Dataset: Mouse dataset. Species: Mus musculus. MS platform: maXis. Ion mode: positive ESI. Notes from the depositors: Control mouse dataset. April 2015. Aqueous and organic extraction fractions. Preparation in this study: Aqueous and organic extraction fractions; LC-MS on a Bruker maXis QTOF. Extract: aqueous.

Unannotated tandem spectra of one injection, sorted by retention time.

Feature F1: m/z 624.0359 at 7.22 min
strong (>30%): 622.0298
medium (5-30%): 540.0065
weak (<5%): 351.9609 393.9695 415.9719 455.9874 475.9891 477.9892 541.0066 558.0154 624.0317

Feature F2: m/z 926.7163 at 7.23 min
strong (>30%): 926.7182
medium (5-30%): 120.0757 129.1031 217.1305 229.1170
weak (<5%): 233.1293 236.1055 279.1668 344.2029 514.7643 533.5178 678.7311 700.3630 769.1194 777.9703 787.1237 874.2258 908.7202

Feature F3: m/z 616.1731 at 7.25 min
strong (>30%): 557.1634 616.1742
medium (5-30%): 299.1254 313.1439 326.1330 331.7072 357.1593 378.9898 408.9434 427.2385 432.0940 491.9665 504.0825 518.5646 519.0947 557.0602 558.1593 614.1741

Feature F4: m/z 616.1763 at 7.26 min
strong (>30%): 557.1586 616.1751
medium (5-30%): 129.0987 131.0030 153.1332 179.0449 258.1124 372.3010 395.1521 406.8971 407.1621 436.9601 495.8496 498.1431 522.2869 555.1573 558.1697 614.1755

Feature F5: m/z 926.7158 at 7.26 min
strong (>30%): 926.7134
medium (5-30%): 110.0706 129.1025 136.0762 159.0925 169.0950 197.1247 199.1085 200.0955 217.1338 227.1010 255.1134 456.8681 578.7765 630.2321 729.4030 737.4230 820.8842

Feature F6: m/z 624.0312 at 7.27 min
strong (>30%): 622.0286
medium (5-30%): 477.9885 540.0053
weak (<5%): 393.9664 413.9783 455.9886 475.9910 558.0151 624.0332

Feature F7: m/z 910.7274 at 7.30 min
strong (>30%): 910.7190
medium (5-30%): 119.0456 129.1006 216.1425 227.0652 240.1348 327.6923 501.2535 590.4412 650.3525 661.2576 670.3111 672.8744 703.2952 710.7970 782.9744 800.0378 839.4233

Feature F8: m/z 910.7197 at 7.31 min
strong (>30%): 136.0778 910.7181
medium (5-30%): 120.0810 129.1004 130.0490 130.0676 159.0874 198.0867 200.0703 242.1777 263.1321 299.1582 353.2359 500.2849 561.3054 622.0157 764.8135 795.4032

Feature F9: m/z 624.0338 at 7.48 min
strong (>30%): 622.0292
medium (5-30%): 477.9897 540.0068
weak (<5%): 393.9697 413.9760 455.9807 541.0052 558.0159 624.0295

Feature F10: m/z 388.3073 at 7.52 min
strong (>30%): 147.1154 159.1144 215.1750 309.2553 325.2484
medium (5-30%): 105.0712 133.0994 143.0830 145.1040 149.1313 161.1356 187.1463 197.1299 199.1491 213.1650 225.1600 337.2464 355.2621

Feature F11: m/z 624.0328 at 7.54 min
strong (>30%): 622.0294
medium (5-30%): 477.9909 540.0074 558.0173
weak (<5%): 289.9400 331.9517 393.9684 413.9748 415.9742 455.9845 475.9955 541.0110 624.0288

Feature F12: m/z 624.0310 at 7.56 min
strong (>30%): 622.0292
medium (5-30%): 475.9914 477.9904 540.0061
weak (<5%): 331.9562 351.9602 393.9717 455.9874 541.0087 558.0172 624.0401

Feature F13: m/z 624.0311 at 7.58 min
strong (>30%): 622.0281
medium (5-30%): 477.9867 540.0071 558.0137
weak (<5%): 331.9547 393.9715 413.9748 415.9719 455.9895 475.9925 624.0316

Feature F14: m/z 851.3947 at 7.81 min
strong (>30%): 437.1907 438.1933
medium (5-30%): 110.0691 159.0887 185.0561 185.1263 195.0714 368.2292 439.2050 442.2475 487.2531 512.0453 554.9581 565.7797 593.2726 614.7161 773.7022 801.9222

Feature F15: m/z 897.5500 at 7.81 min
strong (>30%): 437.1927 438.1944
medium (5-30%): 120.0790 183.1534 201.1209 249.1118 255.1157 329.1352 332.1606 373.1967 502.7476 504.1721 557.6290 599.5682 691.4470 736.3782 746.3466 864.7761

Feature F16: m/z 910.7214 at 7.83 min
strong (>30%): 910.7170
medium (5-30%): 120.0800 129.1021 143.1131 173.0980 327.2458 359.1505 437.1979 438.1987 440.2073 563.7978 620.4829 649.6457 696.1544 744.4015 750.3698 787.8326 883.7713

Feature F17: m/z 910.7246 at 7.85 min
strong (>30%): 910.7279
medium (5-30%): 110.0706 120.0815 129.1033 136.0741 159.0916 169.0927 185.1296 212.1293 303.1282 324.1891 437.1880 438.1911 451.1694 600.8016 685.2124 700.2247 752.1209

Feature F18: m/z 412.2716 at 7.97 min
strong (>30%): 109.1021 119.0828 120.0875 173.1358 189.0067 217.1914 262.1845 289.2116 309.0686 321.2505 325.2114 345.1029 349.2451 353.8611 357.2777 358.2779 361.0479 395.2219

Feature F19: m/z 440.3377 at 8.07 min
strong (>30%): 440.3340
medium (5-30%): 121.1021 135.1166 144.1017 145.1042 147.1174 187.1470 189.1631 190.1687 191.1784 201.1663 203.1783 205.1960 210.9909 230.9748 261.1876 299.2566 438.1945

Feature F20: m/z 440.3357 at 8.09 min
strong (>30%): 121.1006 133.1008 144.1006 440.3361
medium (5-30%): 112.9917 139.0786 145.0504 149.1321 156.9771 173.1306 175.1464 201.1611 203.1781 205.1928 299.2516 311.1363 437.1931 438.2029

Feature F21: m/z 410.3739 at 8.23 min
strong (>30%): 348.3221 376.3204
medium (5-30%): 135.1194 159.0135 161.1345 212.2004 234.9876 264.0039 303.2982 321.2111 321.3085 323.2086 331.2942 334.3152 349.3221 350.3455 367.3623 410.3766

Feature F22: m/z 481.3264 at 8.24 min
strong (>30%): 184.0735 481.3280
medium (5-30%): 104.1053 119.0876 149.0335 162.9223 173.9318 253.1014 258.9449 279.2350 281.9186 299.2558 306.9206 337.2912 401.9589 414.2372 453.2263 459.0623

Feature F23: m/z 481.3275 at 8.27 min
strong (>30%): 184.0723
medium (5-30%): 104.1068 124.9988 185.0768 338.2691 464.3120 481.3324
weak (<5%): 116.1017 166.0652 199.0302 258.1116 259.1178 299.2575 300.2557 337.2691 395.0063

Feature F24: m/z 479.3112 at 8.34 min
strong (>30%): 104.1079 184.0724 479.3112
medium (5-30%): 105.0688 124.9974 149.1282 153.1285 157.0919 164.1133 166.0650 188.9465 257.0108 258.1051 299.2561 306.2714 337.2750 338.2755 464.3103

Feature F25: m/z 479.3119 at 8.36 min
strong (>30%): 104.1058 184.0728 479.3135
medium (5-30%): 97.0611 119.0872 125.0001 165.1579 282.2663 288.2462 299.2517 301.0979 306.2760 308.2925 320.0354 337.2735 338.2795 343.2017 464.3134

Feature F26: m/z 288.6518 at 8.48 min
strong (>30%): 104.1070 118.9191 136.9299 154.9397 184.0728 210.9667 240.1018 249.1861 256.0060
medium (5-30%): 112.9910 140.9874 162.9443 192.9586 196.9277 214.9406 237.9914 240.0298 252.9533

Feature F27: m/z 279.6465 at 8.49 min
strong (>30%): 104.1054 112.9894 136.9311 162.9464 184.0738
medium (5-30%): 118.9194 124.9978 135.9214 149.0096 154.9412 158.0414 166.0629 180.9557 192.9562 198.9665 210.9681 228.9779 236.9823

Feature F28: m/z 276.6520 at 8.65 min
strong (>30%): 112.9892 136.9282 162.9464 184.0720 192.9585
medium (5-30%): 104.1057 118.9207 124.9987 131.0025 154.9420 163.0188 169.9364 180.9570 185.0778 210.9625 210.9685 236.9805 240.1033

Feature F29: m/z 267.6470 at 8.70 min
strong (>30%): 104.1053 112.9901 118.9200 136.9309 162.9467 184.0743
medium (5-30%): 124.9995 131.0011 135.9218 139.0300 154.9417 158.0343 166.0615 180.9566 192.9556 198.9677 210.9687 228.9784

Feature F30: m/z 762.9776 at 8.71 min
strong (>30%): 104.1060 184.0734 459.2468 515.3096 515.8140 518.3179
medium (5-30%): 240.1012 313.2722 460.2468 478.3289 482.7227 485.7721 496.3392 510.3503 516.3167 519.3295 614.2388 762.9863

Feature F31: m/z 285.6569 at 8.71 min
strong (>30%): 112.9908 136.9297 162.9467 180.9566 184.0733 192.9562 210.9679
medium (5-30%): 104.1064 118.9204 124.9980 131.0018 154.9404 163.0155 166.0608 216.9773 226.0146 228.9745 236.9858

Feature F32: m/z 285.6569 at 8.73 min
strong (>30%): 104.1055 136.9293 154.9415 162.9458 184.0724
medium (5-30%): 112.9898 118.9207 125.0012 130.0246 131.0019 166.0615 172.9523 180.9570 192.9569 198.9662 210.9695 228.9793 240.1020

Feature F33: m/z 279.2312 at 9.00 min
strong (>30%): 136.9299 154.9397 162.9451 166.0620 180.9576 184.0726
medium (5-30%): 104.1051 112.9902 118.9216 124.9996 130.0300 137.0968 163.9536 172.0809 172.9502 185.0744 210.9672 212.9825

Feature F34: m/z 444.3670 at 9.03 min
strong (>30%): 444.3622
medium (5-30%): 104.1090 135.0916 144.1003 145.0471 198.0962 204.1227 212.0134 257.1161 257.8506 264.8289 295.0331 295.1972 306.0598 346.0907 354.0706 394.0613 407.7089

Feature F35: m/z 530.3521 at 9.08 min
strong (>30%): 104.1076 471.2852 472.2858 473.2643
medium (5-30%): 146.9806 194.9984 327.2880 328.2869 339.2854 342.3078 374.9285 389.3071 391.3121 455.6609 459.2206 474.2675 485.2566 530.3524

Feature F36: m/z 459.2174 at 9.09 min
strong (>30%): 149.1402 175.1489 176.9880 217.1647 262.9858 269.9250 274.1628 276.0378 292.2990 310.3105 315.0661 335.1813 337.2057 352.0771 354.2988 404.9565 447.1154 459.2200

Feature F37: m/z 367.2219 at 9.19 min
strong (>30%): 123.0522 131.0823 133.0981 136.9321 145.0969 171.0018 174.1260 186.1285 208.9298 216.1777 277.1173 290.0906 308.9391 313.2145 317.0072 326.0230 334.9677 335.0020

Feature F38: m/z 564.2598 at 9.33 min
strong (>30%): 136.9310 184.0724 459.2177 477.2272 478.2290 495.2434 534.2474
medium (5-30%): 192.9576 219.9702 267.9900 364.8918 459.7131 460.2167 468.2249 469.2266 477.7384 496.2425 520.2481

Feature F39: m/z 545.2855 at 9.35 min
strong (>30%): 146.9800 184.0745 341.3046 461.2597 487.2785
medium (5-30%): 104.1053 192.9603 195.0034 207.9969 210.9649 216.9841 290.9319 342.3131 443.2489 459.2210 477.2283 485.2585 495.2386

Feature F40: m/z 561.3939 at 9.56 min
strong (>30%): 561.3954
medium (5-30%): 104.1123 109.0971 135.1171 184.0716 267.9506 290.1209 311.9196 318.1722 353.9546 355.3188 364.9002 370.1694 383.0344 431.8254 444.2546 477.2393 534.2667

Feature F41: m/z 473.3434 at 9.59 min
strong (>30%): 473.3450
medium (5-30%): 119.0863 147.1188 157.0993 158.0987 214.0904 265.0881 266.0870 300.1762 305.2143 319.2003 337.1740 350.1642 372.0939 407.6686 416.1063 418.3747 435.3229

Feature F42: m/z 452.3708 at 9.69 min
strong (>30%): 452.3719
medium (5-30%): 97.1041 133.1017 184.0695 205.1696 232.9418 235.2011 280.0967 295.1903 317.1771 335.1964 337.1228 341.2367 346.2128 363.2088 365.2195 385.1167 410.8937

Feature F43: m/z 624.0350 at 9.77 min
strong (>30%): 622.0289
medium (5-30%): 477.9900 540.0067
weak (<5%): 329.9591 331.9527 351.9574 393.9749 413.9778 415.9734 475.9897 558.0146 624.0264

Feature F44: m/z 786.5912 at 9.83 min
strong (>30%): 184.0729
medium (5-30%): 105.1036 136.9742 185.0729 250.0552 314.2158 394.9471 397.2960 406.1715 420.0458 442.3064 530.0074 564.4506 628.7502 645.7816 659.2742 768.5188 773.4371

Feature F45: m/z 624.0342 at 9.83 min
strong (>30%): 622.0292
medium (5-30%): 540.0075 624.0336
weak (<5%): 393.9693 413.9797 415.9762 455.9890 475.9920 477.9889 541.0113 558.0153

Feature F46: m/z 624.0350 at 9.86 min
strong (>30%): 622.0282
medium (5-30%): 477.9919 540.0076
weak (<5%): 393.9713 413.9797 415.9735 455.9885 475.9930 541.0098 558.0164 624.0318

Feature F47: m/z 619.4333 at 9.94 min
strong (>30%): 393.9678 475.9938 477.9939 540.0056 558.0146
medium (5-30%): 184.0742 269.9391 287.9474 331.9498 351.9602 352.9446 373.9572 413.9787 415.9702 455.9878 457.9835 478.9902 541.0106

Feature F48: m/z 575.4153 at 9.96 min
strong (>30%): 184.0722 575.4097
medium (5-30%): 110.0722 153.0054 185.0694 207.9931 243.1111 289.3486 309.0406 313.2725 354.9027 381.4544 397.2365 434.9081 442.7878 514.2863 521.7557 535.2543

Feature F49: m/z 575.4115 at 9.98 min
strong (>30%): 184.0713 575.4107
medium (5-30%): 271.1169 284.8703 305.1867 311.0627 352.2121 409.1290 418.0780 425.1588 439.8988 444.1877 451.3682 481.2393 491.0272 499.2643 535.2562 551.2654

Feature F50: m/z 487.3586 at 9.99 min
strong (>30%): 487.3613
medium (5-30%): 171.0227 175.1202 234.9146 238.1898 268.9160 281.9453 308.7687 310.8873 333.1663 333.9514 361.0783 376.0783 383.1550 390.1955 419.0022 434.8708 480.3690

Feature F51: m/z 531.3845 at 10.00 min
strong (>30%): 531.3880
medium (5-30%): 117.9684 131.9297 184.0674 254.9985 271.0908 277.0842 314.9301 330.1434 330.9361 337.2146 352.0367 355.1391 358.8845 361.9488 384.1105 421.1292 449.2103

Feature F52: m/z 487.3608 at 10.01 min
strong (>30%): 487.3624
medium (5-30%): 148.9933 183.0487 205.9174 274.9746 289.1017 297.9326 313.2682 331.7983 333.6934 334.0280 339.1214 370.9129 382.0729 387.1273 410.7897 419.2591 478.3126

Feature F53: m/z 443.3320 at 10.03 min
strong (>30%): 443.3306
medium (5-30%): 107.0859 145.1114 159.1190 164.0394 187.1508 189.1637 207.9558 240.1813 245.8433 265.9444 271.9007 285.1424 312.0534 333.1772 333.9041 375.1295 425.3282

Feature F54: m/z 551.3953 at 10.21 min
strong (>30%): 184.0728 319.1955 337.2039 374.2557 374.7593
medium (5-30%): 104.1060 131.0009 149.0114 185.0729 197.1175 206.1266 223.0471 243.1436 263.2341 338.2023 369.3322 393.2342 534.3897

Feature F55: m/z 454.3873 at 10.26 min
strong (>30%): 319.1933 337.2031 454.3885
medium (5-30%): 145.0659 167.1022 174.1366 189.1655 191.1778 203.1805 298.9226 333.1372 345.9947 349.0258 355.2177 379.2847 381.2135 393.2352 439.3416

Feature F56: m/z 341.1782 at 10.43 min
strong (>30%): 341.1792
medium (5-30%): 110.9782 112.9890 131.0863 135.1194 165.0236 166.0259 183.0321 230.8024 241.0748 243.1575 251.1073 257.1161 301.1965 317.1758 321.1784 335.1858 339.1993

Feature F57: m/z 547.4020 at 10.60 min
strong (>30%): 293.1776 311.1877 329.2005
medium (5-30%): 294.1791 312.1930 313.1965 330.2094 545.3957
weak (<5%): 302.9586 310.9855 322.9614 461.2610

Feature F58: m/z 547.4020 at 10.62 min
strong (>30%): 293.1777 311.1886 329.1998
medium (5-30%): 294.1816 312.1934 330.2033
weak (<5%): 295.1792 313.1945 411.1965

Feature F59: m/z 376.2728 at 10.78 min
strong (>30%): 130.9994 321.2075 339.2214 357.2267
medium (5-30%): 112.0248 149.0125 189.1600 223.0458 228.1073 244.1478 293.1801 293.9131 311.1880 317.1700 322.2105 329.1924 340.2214 358.2351

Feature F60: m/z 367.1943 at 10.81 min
strong (>30%): 367.1941
medium (5-30%): 97.9641 105.0016 105.0681 106.0012 107.0850 131.0159 133.1035 145.0275 219.0768 227.0573 249.0804 257.1450 267.0896 271.1024 281.1820 299.1886 346.2379

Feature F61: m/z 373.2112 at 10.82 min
strong (>30%): 373.2116
medium (5-30%): 104.9995 118.9214 129.9438 145.0332 148.1214 151.0080 154.0708 158.9608 173.0536 205.1154 263.0960 311.1884 317.1578 339.2261 341.2526 367.1848 371.1905

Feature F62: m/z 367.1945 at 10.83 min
strong (>30%): 367.1930
medium (5-30%): 97.9660 105.0012 131.0824 133.0332 191.0370 218.0619 231.0701 329.2420
weak (<5%): 110.9730 119.0163 131.0118 183.1137 209.0494 217.0536 219.0700 277.1102 317.1967

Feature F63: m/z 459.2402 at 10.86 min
strong (>30%): 367.1942
medium (5-30%): 171.0356 184.0921 200.1239 208.9930 221.1246 246.9428 319.1918 337.2015 337.3129 339.2178 350.7827 353.2167 355.2668 368.1938 369.1862 456.3962 457.4729

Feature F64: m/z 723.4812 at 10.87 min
strong (>30%): 367.1938 368.1938 373.2089
medium (5-30%): 105.0851 120.0897 129.1056 184.0732 321.2146 334.1440 343.1916 344.1986 352.2183 379.2822 385.2105 395.2554 419.2675 504.3509 666.4794

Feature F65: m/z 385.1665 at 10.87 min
strong (>30%): 140.9870 154.9979 170.9931 177.0152 211.0653 217.0136 343.1916 361.2069 383.2728
medium (5-30%): 131.0008 148.9837 161.1325 166.9948 168.9977 178.9988 189.0060 210.9888 229.0021

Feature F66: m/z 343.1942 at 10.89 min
strong (>30%): 319.1935 337.2021 338.2075 343.1947
medium (5-30%): 104.9976 109.1003 123.0789 143.0830 153.0194 167.0393 207.0789 207.0983 211.0598 241.1149 251.0956 269.2200 320.1997 321.2214

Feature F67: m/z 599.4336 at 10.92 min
strong (>30%): 319.1946 337.2046
medium (5-30%): 320.1966 338.2079 355.2140
weak (<5%): 321.1996 321.2271 339.2098 356.2174 543.3455

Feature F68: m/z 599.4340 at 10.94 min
strong (>30%): 319.1945 337.2052
medium (5-30%): 320.1964 338.2077 355.2154 543.3402
weak (<5%): 339.2085 356.2202

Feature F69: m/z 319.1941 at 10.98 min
strong (>30%): 319.1943
medium (5-30%): 108.0188 110.9738 111.1187 147.0418 147.1164 161.1278 209.1140 245.2289
weak (<5%): 135.1144 139.1115 168.0466 204.0664 221.0829 231.1351 245.1053 259.1306 286.3164

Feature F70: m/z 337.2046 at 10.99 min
strong (>30%): 156.9811 170.9964 185.0116 189.0050 198.9967 319.1918 337.2058
medium (5-30%): 128.9878 130.9992 152.9984 153.0193 154.9966 165.0229 172.9874 174.9917 199.0232 205.0279 320.1950

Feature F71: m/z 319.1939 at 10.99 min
strong (>30%): 319.1940
medium (5-30%): 97.1022 105.0008 110.9731 111.0784 119.0168 119.0842 137.0258 139.1161 151.0446 151.1114 153.0176 199.0666 203.0513 205.0927 209.0822 237.1144 294.1518

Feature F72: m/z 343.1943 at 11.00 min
strong (>30%): 319.1948 337.2048 343.1940
medium (5-30%): 161.1033 167.0379 211.0607 223.0971 227.0894 239.0905 303.2143 320.1932 321.2196 322.2282 323.1860 335.1962 338.2073 339.2257 341.1952

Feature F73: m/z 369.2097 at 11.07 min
strong (>30%): 369.2093
medium (5-30%): 110.9743 132.9948 149.0092 150.0630 157.0443 172.9828 185.1088 207.0670 213.0754 233.0838 235.0975 273.0865 279.1251 337.2070 339.2240 352.2194 367.1936

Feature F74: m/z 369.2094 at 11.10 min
strong (>30%): 369.2094
medium (5-30%): 98.9743 110.9716 128.9847 130.9940 135.1124 139.0034 147.1161 199.0610 233.0840 243.0918 251.0916 259.1000 319.1601 323.1897 337.2066 339.2142 367.1892
